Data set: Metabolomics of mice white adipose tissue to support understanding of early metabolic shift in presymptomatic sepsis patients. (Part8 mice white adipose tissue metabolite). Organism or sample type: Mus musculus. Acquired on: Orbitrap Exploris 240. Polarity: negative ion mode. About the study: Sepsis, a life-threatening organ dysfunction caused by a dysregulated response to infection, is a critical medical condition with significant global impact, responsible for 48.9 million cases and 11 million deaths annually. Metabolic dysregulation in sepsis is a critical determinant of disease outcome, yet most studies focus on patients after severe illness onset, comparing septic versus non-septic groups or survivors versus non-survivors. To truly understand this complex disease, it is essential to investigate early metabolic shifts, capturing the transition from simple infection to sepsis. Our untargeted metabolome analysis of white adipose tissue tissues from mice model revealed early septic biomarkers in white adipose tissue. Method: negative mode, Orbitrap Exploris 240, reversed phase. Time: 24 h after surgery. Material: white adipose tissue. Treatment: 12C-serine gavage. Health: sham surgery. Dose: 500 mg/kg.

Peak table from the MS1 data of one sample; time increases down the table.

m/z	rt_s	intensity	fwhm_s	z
502.157	869	2.9e4	8	-
228.897	869	3.5e4	9	-
293.179	869	3.4e4	7	-
437.814	869	3.4e4	28	-
417.849	869	3.3e4	14	-
324.846	869	3.2e4	5	-
167.924	869	2.6e4	5	-
591.763	870	3.6e4	7	-
452.923	870	3.6e4	13	-
178.904	870	3.6e4	24	-
260.902	870	3.3e4	14	-
165.894	870	3.3e4	5	-
147.935	870	3.0e4	11	-
418.846	870	2.7e4	11	-
320.834	870	2.7e4	9	-
402.851	870	2.6e4	7	-
235.827	871	4.2e4	9	-
251.915	871	3.1e4	15	-
367.877	871	2.6e4	8	-
172.894	871	4.1e4	13	-
256.921	871	3.0e4	3	-
594.838	871	2.7e4	5	-
330.899	872	3.7e4	9	-
756.742	872	3.5e4	5	-
193.839	872	3.3e4	13	-
134.875	872	3.0e4	8	-
474.781	872	2.7e4	13	-
288.936	873	4.5e4	212	-
266.896	873	4.1e4	33	-
535.807	873	3.3e4	9	-
238.858	873	3.3e4	12	-
328.891	875	3.2e4	16	-
348.839	875	3.1e4	12	-
257.906	875	2.6e4	4	-
550.799	875	3.6e4	7	-
147.942	876	3.7e4	22	-
222.841	877	4.2e4	9	-
165.894	877	3.6e4	5	-
860.679	877	2.6e4	7	-
271.874	877	3.5e4	8	-
306.908	877	3.4e4	14	-
414.851	877	3.2e4	9	-
218.868	877	2.7e4	11	-
451.808	878	3.9e4	21	-
256.867	878	3.5e4	9	-
114.949	878	3.1e4	5	-
437.814	878	2.9e4	5	-
611.717	879	4.2e4	8	-
236.920	879	3.5e4	12	-
402.851	879	3.1e4	11	-
174.961	879	2.8e4	7	-
208.977	880	4.7e4	10	-
193.997	880	3.7e4	18	-
616.769	880	3.4e4	5	-
299.825	880	3.2e4	5	-
264.889	880	2.8e4	14	-
466.796	880	2.6e4	21	-
246.908	880	3.8e4	27	-
450.843	880	3.7e4	16	-
218.952	880	3.7e4	15	-
407.879	880	3.3e4	11	-
321.872	880	2.9e4	8	-
481.793	881	3.9e4	5	-
302.874	881	3.8e4	30	-
191.946	881	3.4e4	12	-
404.955	881	3.0e4	14	-
557.871	882	3.7e4	5	-
748.724	882	3.6e4	14	-
148.939	882	3.2e4	7	-
488.808	882	3.1e4	7	-
119.033	882	2.9e4	8	-
324.846	882	2.7e4	7	-
189.940	882	2.7e4	11	-
204.897	882	2.6e4	5	-
136.906	882	3.5e4	23	-
594.838	882	3.4e4	11	-
117.000	882	3.0e4	9	-
517.780	883	3.2e4	15	-
237.959	883	2.9e4	7	-
690.750	883	2.7e4	9	-
550.799	884	3.4e4	12	-
248.922	885	3.9e4	16	-
790.695	885	3.3e4	8	-
679.705	885	3.0e4	6	-
669.749	886	3.6e4	29	-
414.851	886	3.3e4	3	-
201.866	886	4.7e4	7	-
165.844	886	4.5e4	32	-
173.876	886	3.9e4	9	-
284.878	886	3.7e4	10	-
398.887	886	3.1e4	10	-
330.899	886	3.1e4	12	-
482.811	886	2.9e4	17	-
262.858	886	2.7e4	13	-
319.890	887	5.0e4	13	-
673.742	887	4.4e4	17	-
136.872	887	4.3e4	14	-
624.708	887	3.9e4	8	-
417.849	887	3.7e4	15	-
340.203	887	3.4e4	5	-
147.935	887	3.3e4	18	-
527.808	887	2.9e4	8	-
162.934	888	4.2e4	7	-
557.814	888	3.5e4	3	-
597.790	888	2.6e4	5	-
260.981	888	2.6e4	8	-
517.779	888	2.7e4	11	-
289.895	889	4.0e4	19	-
530.792	890	5.2e4	3	-
228.897	890	4.4e4	12	-
641.777	890	3.4e4	11	-
335.881	890	3.2e4	13	-
456.132	890	2.9e4	5	-
493.819	890	2.7e4	9	-
189.889	890	2.7e4	3	-
117.000	890	2.7e4	8	-
778.710	890	4.0e4	14	-
214.880	890	3.3e4	17	-
251.915	890	2.9e4	16	-
201.867	891	3.6e4	7	-
114.949	891	3.2e4	14	-
455.787	892	3.0e4	5	-
208.977	892	2.6e4	6	-
333.865	892	2.6e4	7	-
204.974	893	3.4e4	13	-
324.908	893	3.3e4	9	-
147.939	893	3.2e4	22	-
189.940	893	3.0e4	7	-
754.077	896	4.1e4	6	-
339.859	896	3.1e4	5	-
397.138	896	3.1e4	10	-
259.872	896	4.7e4	16	-
617.768	896	4.7e4	26	-
602.765	896	2.7e4	5	-
597.790	896	2.6e4	3	-
